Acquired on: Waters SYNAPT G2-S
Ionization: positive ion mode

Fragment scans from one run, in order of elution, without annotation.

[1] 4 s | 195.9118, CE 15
110.9639 <37>
120.9544 <34>
132.9029 <33>
138.9506 <26>
156.8887 <49>
156.9736 <100>
177.9798 <70>
181.0733 <36>
182.9072 <26>
187.1225 <37>

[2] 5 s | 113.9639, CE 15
68.0351 <65>
72.9382 <100>
73.9381 <62>
97.9626 <84>

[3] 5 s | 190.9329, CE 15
83.9314 <30>
126.9692 <26>
128.9000 <29>
132.9031 <100>
134.9442 <26>
141.9274 <35>
150.9101 <36>
150.9185 <45>
150.9803 <51>
151.9141 <31>

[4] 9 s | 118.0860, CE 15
78.8179 <100>

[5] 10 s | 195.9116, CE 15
57.9813 <54>
93.9784 <40>
104.9892 <36>
120.9521 <37>
128.9951 <44>
132.9015 <33>
138.9680 <65>
138.9855 <32>
148.0646 <100>
156.9596 <52>

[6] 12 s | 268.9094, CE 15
132.9035 <39>
148.9218 <88>
150.9177 <47>
183.9336 <45>
192.8655 <43>
210.8824 <100>
211.8838 <39>
223.0635 <40>
226.8900 <43>
242.0880 <42>

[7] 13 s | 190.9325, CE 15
72.9377 <28>
77.0406 <20>
107.0438 <33>
107.0484 <39>
130.9111 <14>
132.9039 <100>
134.8928 <20>
135.0433 <27>
150.9146 <94>

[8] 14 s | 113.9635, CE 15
72.9382 <100>

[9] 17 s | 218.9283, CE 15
73.9459 <43>
91.0544 <65>
133.9116 <100>
144.0539 <40>
149.9066 <80>
150.9211 <60>
168.9263 <45>
174.9026 <42>
202.0525 <57>
202.0834 <74>

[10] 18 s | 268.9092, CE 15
80.9975 <28>
132.9048 <39>
150.9170 <37>
190.8743 <39>
204.8355 <26>
210.8802 <100>
212.8746 <28>
226.8803 <25>
228.8955 <24>
242.1504 <29>

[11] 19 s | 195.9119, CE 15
104.9579 <44>
120.9516 <69>
129.8309 <30>
132.9032 <57>
136.9312 <30>
136.9422 <89>
139.8749 <44>
148.9035 <69>
156.9599 <55>
178.1190 <100>

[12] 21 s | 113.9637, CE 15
66.9445 <100>

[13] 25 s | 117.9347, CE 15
117.0705 <100>

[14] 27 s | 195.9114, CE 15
54.0049 <73>
54.9035 <65>
72.9347 <89>
92.0854 <83>
120.9532 <91>
123.9703 <58>
138.9659 <65>
157.0885 <100>
171.0162 <55>
190.1940 <46>

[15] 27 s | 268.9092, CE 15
144.1572 <24>
155.8583 <23>
180.8586 <25>
181.8971 <36>
192.8702 <24>
208.8627 <39>
208.8847 <20>
210.8764 <100>
210.8824 <19>
212.8802 <28>

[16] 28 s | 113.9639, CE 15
90.4625 <100>
94.0451 <48>

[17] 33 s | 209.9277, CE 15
109.9646 <21>
132.9046 <71>
149.9063 <100>
150.9133 <33>
151.9001 <20>
153.0706 <13>
165.0697 <15>
167.9169 <52>
168.9261 <24>
169.9143 <32>

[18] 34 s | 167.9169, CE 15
72.9362 <31>
84.9597 <67>
85.9436 <35>
89.9389 <31>
111.8924 <38>
112.9526 <100>
112.9610 <29>
117.9163 <62>
141.0695 <29>
154.0641 <27>

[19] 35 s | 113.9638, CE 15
66.0418 <40>
72.9345 <57>
84.9637 <40>
91.9721 <100>

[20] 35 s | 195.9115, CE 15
68.9040 <47>
71.9430 <43>
89.9399 <27>
96.9604 <27>
108.9288 <26>
120.9534 <60>
122.9504 <68>
132.9043 <27>
138.9644 <100>
139.9458 <27>

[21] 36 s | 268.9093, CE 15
121.9184 <38>
133.9154 <54>
155.8620 <100>
191.8521 <36>
192.8744 <76>
193.8705 <38>
209.8727 <46>
210.8842 <81>
225.0324 <37>
228.8951 <43>

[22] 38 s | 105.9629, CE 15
50.1167 <43>
52.4986 <100>
58.2428 <30>
59.7679 <37>
63.8114 <76>
81.6149 <52>
90.7750 <63>
93.0443 <52>
100.0158 <28>
103.7010 <59>

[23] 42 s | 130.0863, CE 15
69.0557 <100>

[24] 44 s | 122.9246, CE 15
71.0467 <59>
80.0256 <81>
80.0501 <81>
103.0944 <93>
110.0722 <100>

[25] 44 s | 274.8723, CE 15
103.1111 <40>
113.9403 <39>
123.9577 <38>
132.0770 <100>
175.1148 <22>
186.9612 <23>
194.0438 <28>
197.9603 <29>
201.0495 <23>
270.0041 <36>

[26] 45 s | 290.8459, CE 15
97.9728 <30>
98.9740 <100>
98.9771 <51>
109.0315 <30>
110.9753 <35>
113.9398 <72>
126.9473 <87>
134.9782 <34>
168.9595 <38>
185.9610 <70>

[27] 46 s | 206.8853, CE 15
65.7162 <45>
70.0646 <34>
75.5415 <22>
92.7406 <38>
112.1110 <52>
151.3351 <100>
182.0658 <38>

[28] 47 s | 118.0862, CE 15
59.0724 <4>
84.0523 <3>
93.9489 <4>
95.0149 <10>
97.9911 <4>
101.0036 <5>
103.0093 <3>
108.0523 <5>
112.9108 <4>
118.0868 <100>

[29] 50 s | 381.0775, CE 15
55.9359 <21>
109.0221 <35>
180.8410 <16>
203.0523 <100>
203.0642 <17>
204.0512 <14>
246.8927 <21>
256.9940 <16>
266.8430 <16>
267.0310 <16>

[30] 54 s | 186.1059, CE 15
51.9801 <14>
93.0562 <12>
100.0200 <51>
113.0586 <9>
125.0157 <10>
126.0045 <36>
127.0331 <100>
128.0378 <11>
149.0050 <28>
186.1075 <20>

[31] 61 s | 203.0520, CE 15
72.9372 <64>
89.9396 <100>
114.9448 <45>
114.9923 <57>
119.0331 <45>
132.9056 <49>
133.0064 <41>
144.8669 <86>
162.8733 <82>
188.9371 <46>

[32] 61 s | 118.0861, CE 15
77.0390 <89>
92.0237 <86>
103.0526 <54>
106.8493 <100>

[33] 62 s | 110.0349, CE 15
66.8908 <49>
67.7443 <60>
68.2579 <48>
80.9410 <77>
110.0362 <100>

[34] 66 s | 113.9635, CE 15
72.4509 <78>
89.0405 <100>

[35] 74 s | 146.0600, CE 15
72.9363 <39>
116.8519 <29>
118.0643 <100>
119.0503 <85>

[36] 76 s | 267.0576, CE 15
135.9101 <49>
136.0614 <100>
139.9813 <49>
140.9553 <72>
150.9123 <86>
150.9185 <57>
180.9702 <57>
182.9686 <51>
210.8781 <66>
238.0268 <51>

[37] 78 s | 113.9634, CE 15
91.0513 <100>

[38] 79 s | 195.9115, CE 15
66.9855 <83>
71.9286 <33>
72.9363 <37>
110.9760 <100>
111.9784 <32>
118.9185 <50>
132.9043 <48>
138.9534 <45>
138.9627 <35>
140.9582 <33>

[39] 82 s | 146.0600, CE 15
89.0378 <29>
91.0500 <100>
113.8667 <67>
114.9648 <31>
118.0647 <75>
128.0452 <41>
130.9417 <41>

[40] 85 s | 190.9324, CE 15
100.9923 <80>
107.0468 <65>
118.8937 <49>
128.0636 <51>
128.9015 <47>
134.8904 <65>
135.0451 <55>
142.9050 <84>
145.0808 <100>
168.9260 <67>

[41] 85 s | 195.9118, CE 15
113.9395 <83>
115.9746 <65>
116.9572 <70>
120.9531 <100>
122.9486 <44>
136.0482 <41>
136.9298 <73>
138.0645 <44>
138.9606 <40>
154.9673 <44>

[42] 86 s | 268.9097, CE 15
110.0343 <9>
119.0391 <12>
137.0467 <100>
138.0424 <11>
138.0487 <10>
142.9967 <8>
148.9248 <9>
149.9102 <16>
185.0830 <8>
210.8811 <16>

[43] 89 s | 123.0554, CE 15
72.3045 <18>
80.0485 <17>
123.0552 <100>

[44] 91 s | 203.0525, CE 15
91.0564 <38>
115.0570 <21>
118.0644 <100>
130.0631 <50>
132.0796 <18>
132.9037 <21>
142.0665 <70>
144.0779 <45>
146.0610 <43>
177.0704 <34>

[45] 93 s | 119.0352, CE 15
91.0501 <90>
91.7912 <100>
117.0558 <65>

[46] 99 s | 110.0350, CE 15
96.0148 <100>

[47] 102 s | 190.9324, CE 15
73.0188 <100>
106.9568 <83>
107.0482 <89>
130.9202 <78>
131.0852 <52>
134.9007 <74>
146.0605 <85>
152.9014 <74>
168.9263 <63>
174.9906 <46>

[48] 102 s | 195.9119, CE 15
72.9381 <50>
90.0333 <100>
110.9741 <34>
111.8919 <45>
113.9675 <45>
119.9675 <49>
120.9560 <40>
138.9674 <43>
152.0603 <100>
156.9620 <38>

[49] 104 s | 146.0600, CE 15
81.0185 <55>
89.0405 <58>
94.0667 <80>
117.0557 <54>
117.0682 <27>
119.0686 <24>
121.0266 <60>
132.0945 <100>
144.0578 <55>
144.0762 <37>

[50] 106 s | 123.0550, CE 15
113.7582 <100>

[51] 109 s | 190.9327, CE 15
106.9557 <29>
107.0503 <100>
118.0659 <64>
125.9517 <25>
132.9044 <36>
132.9962 <42>
134.9422 <34>
135.0444 <95>
145.9232 <30>
153.9136 <36>

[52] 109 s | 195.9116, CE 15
72.9382 <32>
94.9444 <58>
108.0524 <48>
120.9542 <92>
138.9496 <38>
138.9633 <100>
153.9108 <36>
155.0002 <82>
162.9379 <74>
185.0657 <38>

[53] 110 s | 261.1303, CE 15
81.0424 <6>
128.8733 <7>
132.9040 <10>
133.9102 <10>
151.9203 <11>
187.0389 <8>
200.9302 <17>
209.8716 <8>
228.2521 <14>
261.1303 <100>

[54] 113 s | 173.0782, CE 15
55.9343 <20>
71.9298 <100>
72.9354 <21>
86.9525 <16>
91.9282 <21>
97.9635 <34>
115.9570 <21>
116.9328 <28>
124.8956 <18>
138.9493 <43>

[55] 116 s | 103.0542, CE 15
51.9423 <25>
57.0148 <28>
60.9292 <33>
62.0035 <26>
68.0031 <24>
77.0395 <51>
90.0623 <23>
92.0830 <25>
101.0165 <32>
103.0547 <100>

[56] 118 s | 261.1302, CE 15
133.0846 <12>
140.0672 <25>
140.8992 <16>
143.8974 <15>
145.0643 <15>
158.9935 <14>
182.0734 <29>
209.8755 <19>
218.0932 <100>
261.1288 <56>

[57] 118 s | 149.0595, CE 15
71.9296 <69>
77.0387 <100>
93.0316 <48>
94.0671 <32>
103.0521 <22>
109.9600 <32>
138.0877 <31>

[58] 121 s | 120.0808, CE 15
80.0489 <69>
94.0653 <100>
103.0514 <44>
118.0645 <56>

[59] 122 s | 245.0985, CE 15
130.9121 <80>
133.0314 <57>
140.0374 <48>
148.0188 <67>
149.9055 <52>
151.9179 <54>
156.0822 <46>
159.9815 <59>
188.9046 <65>
207.8587 <100>

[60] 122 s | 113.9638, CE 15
81.5724 <100>
91.5765 <73>
106.3439 <68>

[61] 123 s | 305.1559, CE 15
125.0596 <1>
209.8731 <1>
210.8742 <1>
227.8840 <1>
248.9043 <1>
305.1557 <100>

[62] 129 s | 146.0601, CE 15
77.0403 <65>
89.0398 <27>
91.0180 <100>
91.0565 <75>
107.0675 <29>
117.0551 <75>
118.0647 <58>
121.0254 <29>
131.0614 <25>
146.0584 <47>

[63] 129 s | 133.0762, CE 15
80.0500 <58>
104.0517 <33>
110.0350 <33>
110.9699 <86>
116.0490 <39>
117.0566 <28>
118.0533 <58>
128.0612 <33>
131.0582 <42>
133.0772 <100>

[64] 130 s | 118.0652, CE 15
91.0536 <100>

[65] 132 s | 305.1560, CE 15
207.8774 <1>
209.8733 <1>
305.1561 <100>

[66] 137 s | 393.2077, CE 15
393.2077 <100>

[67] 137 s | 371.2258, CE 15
70.0650 <60>
95.9634 <64>
104.0508 <64>
131.9748 <60>
168.9541 <81>
246.8447 <66>
266.1524 <63>
267.9979 <57>
298.9019 <100>
321.6843 <64>

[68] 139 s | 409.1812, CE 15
179.0907 <18>
189.1151 <17>
229.0620 <15>
326.8005 <15>
354.1222 <26>
391.1830 <16>
391.1943 <64>
392.1898 <30>
392.2010 <15>
409.1833 <100>

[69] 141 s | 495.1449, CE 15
142.9373 <2>
189.0232 <2>
239.0843 <2>
375.1976 <25>
376.1997 <5>
436.4807 <2>
476.1295 <4>
479.2438 <21>
480.2456 <5>
495.1454 <100>

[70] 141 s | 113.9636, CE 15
72.0802 <100>
80.9125 <84>

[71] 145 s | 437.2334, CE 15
437.2330 <100>

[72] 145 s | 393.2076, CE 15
120.0813 <2>
149.0237 <2>
161.9108 <1>
164.0170 <1>
258.9835 <1>
274.9853 <2>
278.8023 <1>
279.1447 <1>
386.1277 <2>
393.2080 <100>

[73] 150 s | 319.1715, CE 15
91.0585 <6>
120.0823 <8>
121.0837 <9>
144.0812 <6>
173.8942 <9>
209.8379 <14>
219.8242 <9>
227.8860 <7>
293.2058 <9>
319.1711 <100>

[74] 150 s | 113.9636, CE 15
62.1173 <100>
74.9396 <62>

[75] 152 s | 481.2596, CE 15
481.2594 <100>

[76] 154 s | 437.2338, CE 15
123.9966 <5>
156.0822 <6>
170.9877 <4>
274.8186 <4>
307.2474 <5>
348.1657 <8>
348.9774 <6>
419.8303 <5>
434.4281 <6>
437.2330 <100>

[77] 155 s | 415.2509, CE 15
140.0645 <42>
203.9073 <50>
222.8385 <33>
237.0697 <33>
249.3012 <100>
249.8381 <88>
295.9380 <34>
317.1569 <59>
332.8515 <33>
342.9513 <42>

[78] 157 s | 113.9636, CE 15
63.8970 <90>
64.9619 <100>
67.0231 <36>
67.8868 <59>
70.9639 <54>
79.1146 <64>
84.9034 <56>
85.9186 <87>
86.0713 <49>
88.1223 <62>

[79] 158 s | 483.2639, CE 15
482.2629 <100>
483.1908 <1>
483.2640 <43>

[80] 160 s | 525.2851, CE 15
525.2847 <100>

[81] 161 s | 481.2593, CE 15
140.0644 <2>
155.0817 <2>
156.8887 <2>
254.8643 <2>
320.3902 <2>
371.9309 <2>
441.5403 <2>
446.1841 <2>
471.9285 <2>
481.2610 <100>

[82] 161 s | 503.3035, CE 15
89.0598 <100>
90.0644 <35>
129.1009 <30>
177.1145 <46>
268.9046 <48>
286.1681 <36>
289.9135 <37>
336.2849 <30>
385.2230 <34>
439.7550 <33>

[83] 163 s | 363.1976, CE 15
112.0000 <13>
134.9408 <12>
174.0913 <14>
176.1082 <16>
188.1226 <20>
204.8527 <12>
207.8780 <13>
261.8496 <14>
289.7922 <15>
363.1971 <100>

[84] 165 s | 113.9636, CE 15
66.9605 <74>
74.0163 <59>
76.9228 <44>
85.0693 <67>
87.9181 <45>
89.9275 <49>
92.0793 <100>
96.0812 <67>

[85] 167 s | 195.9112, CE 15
108.0910 <68>
110.9753 <43>
113.9682 <38>
117.9590 <40>
119.9687 <58>
120.9545 <100>
132.9032 <73>
136.9036 <40>
138.9644 <82>
156.9721 <43>

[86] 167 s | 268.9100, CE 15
100.9910 <50>
126.0421 <32>
151.9197 <36>
167.8712 <37>
174.0716 <91>
189.0441 <100>
190.0410 <37>
210.9242 <31>
234.0723 <38>
249.1154 <32>

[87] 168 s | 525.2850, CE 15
525.2853 <100>

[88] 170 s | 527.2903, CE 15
194.0356 <20>
328.8377 <10>
338.1095 <12>
448.8858 <13>
484.4758 <9>
489.0062 <14>
491.7239 <12>
493.5547 <17>
525.5583 <11>
527.2897 <100>

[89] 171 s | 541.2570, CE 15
183.1486 <64>
230.9464 <85>
311.8262 <58>
323.1125 <55>
338.9320 <85>
341.1201 <100>
347.7600 <76>
414.8227 <58>
421.8515 <62>
522.2660 <100>

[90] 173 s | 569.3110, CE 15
569.3113 <100>

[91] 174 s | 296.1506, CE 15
125.9075 <38>
133.9146 <100>
166.0731 <60>
171.8525 <87>
177.0117 <42>
185.9257 <36>
195.8786 <44>
218.8765 <43>
230.0207 <100>
231.0939 <57>

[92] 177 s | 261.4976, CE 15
84.0817 <47>
90.9630 <43>
95.0855 <38>
133.9106 <100>
134.8517 <40>
146.0848 <43>
151.9245 <54>
174.1733 <54>
197.8065 <41>
232.1270 <37>

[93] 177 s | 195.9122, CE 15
88.9380 <42>
90.9467 <44>
107.0472 <42>
111.9683 <40>
117.9353 <87>
140.8922 <77>
154.9674 <100>
159.9396 <62>
168.8974 <60>
182.0570 <54>

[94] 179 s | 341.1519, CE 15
113.1234 <56>
132.0657 <54>
136.0204 <52>
178.9109 <55>
202.8237 <100>
228.1208 <52>
236.0958 <46>
239.0473 <46>
240.8428 <44>
302.1348 <55>

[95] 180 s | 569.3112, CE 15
569.3112 <100>

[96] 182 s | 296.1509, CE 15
114.9661 <100>
124.8969 <70>
147.0558 <61>
186.0211 <74>
198.8808 <59>
233.8343 <91>
239.9553 <63>
241.9522 <65>
261.8569 <70>
262.7660 <74>

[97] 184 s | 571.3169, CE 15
167.0878 <100>
173.9973 <76>
255.1579 <74>
308.1937 <76>
334.1086 <87>
387.2943 <67>
430.6866 <67>
466.7247 <64>
566.4850 <85>
571.3220 <84>

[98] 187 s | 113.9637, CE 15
98.9624 <100>

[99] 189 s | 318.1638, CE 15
130.0650 <72>
143.0900 <78>
153.1874 <100>
186.8698 <88>
213.0692 <68>
249.0927 <69>
251.0743 <65>
254.0802 <95>
254.8699 <71>
271.1516 <66>

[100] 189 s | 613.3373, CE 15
613.3372 <100>

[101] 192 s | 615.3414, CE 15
491.6628 <2>
615.3427 <100>

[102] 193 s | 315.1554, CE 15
100.9913 <53>
145.0153 <100>
174.0699 <54>
176.0829 <46>
183.0778 <41>
189.0420 <73>
222.8187 <65>
233.0721 <73>
239.8521 <42>
240.1133 <53>

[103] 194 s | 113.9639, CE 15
96.5208 <100>

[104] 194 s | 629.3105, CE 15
233.8991 <5>
310.2158 <7>
364.7299 <6>
417.0833 <5>
476.8036 <5>
528.6357 <8>
567.0065 <7>
570.3080 <9>
629.3035 <90>
629.3157 <100>

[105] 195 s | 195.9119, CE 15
70.9601 <50>
85.9432 <43>
102.9301 <52>
108.0524 <52>
113.9657 <100>
117.0351 <76>
118.9214 <98>
148.0155 <70>
184.1147 <41>
185.9554 <67>

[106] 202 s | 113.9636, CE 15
99.8500 <95>
105.4802 <70>
105.6434 <100>

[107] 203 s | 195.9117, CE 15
96.9592 <19>
110.9733 <22>
114.9425 <27>
115.0451 <25>
120.9544 <100>
122.9498 <23>
139.0781 <20>
139.9662 <67>
158.0021 <28>
186.9103 <24>

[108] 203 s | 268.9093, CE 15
131.0902 <66>
139.8642 <57>
167.8748 <77>
184.1224 <75>
186.8996 <93>
187.0142 <78>
187.0208 <78>
198.8631 <100>
214.8345 <75>
228.8916 <71>

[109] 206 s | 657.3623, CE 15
657.3620 <100>

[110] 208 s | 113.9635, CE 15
50.9268 <39>
57.9027 <55>
60.0829 <66>
64.0036 <62>
67.9874 <84>
85.8844 <66>
86.9909 <89>
92.8653 <50>
101.0984 <100>
101.1199 <39>

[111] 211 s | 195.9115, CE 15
89.9399 <42>
94.9427 <43>
108.0501 <57>
113.9629 <47>
117.9352 <42>
134.0469 <48>
138.9622 <100>
139.8842 <67>
165.0737 <55>
178.0713 <53>

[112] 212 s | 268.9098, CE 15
148.9263 <35>
150.9115 <42>
187.0181 <100>
187.0234 <34>
198.9337 <89>
201.9095 <52>
211.8787 <45>
224.8928 <30>
229.8357 <75>
234.9480 <36>

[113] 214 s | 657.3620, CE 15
240.0712 <10>
244.9471 <26>
418.1199 <10>
436.4746 <8>
485.7097 <8>
548.1541 <13>
637.6130 <9>
642.7259 <10>
657.3521 <79>
657.3636 <100>

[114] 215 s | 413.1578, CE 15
147.9230 <79>
243.1238 <100>
249.0779 <69>
252.8934 <77>
265.8080 <88>
280.8524 <73>
283.0517 <75>
311.8370 <63>
330.7564 <90>
413.1521 <75>

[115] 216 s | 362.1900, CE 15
182.0275 <38>
185.0473 <45>
198.8374 <48>
201.0770 <37>
222.8480 <60>
227.0798 <100>
279.1716 <69>
283.3428 <48>
305.7924 <54>
362.1913 <63>

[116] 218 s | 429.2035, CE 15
133.0748 <27>
163.0325 <100>
191.0639 <67>
216.1253 <9>
272.8038 <9>
334.8161 <8>
399.2072 <12>
408.4323 <10>
417.6727 <17>
429.1993 <22>

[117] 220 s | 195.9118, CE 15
68.9420 <20>
71.9299 <25>
72.9362 <89>
96.9620 <29>
107.0136 <100>
108.0506 <71>
115.9652 <19>
118.9199 <46>
138.9648 <51>
154.0654 <19>

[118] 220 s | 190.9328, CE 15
72.9362 <28>
111.0314 <27>
111.9703 <27>
116.9296 <27>
136.0477 <30>
142.0501 <27>
145.0708 <30>
146.0767 <31>
149.9027 <40>
150.9168 <100>
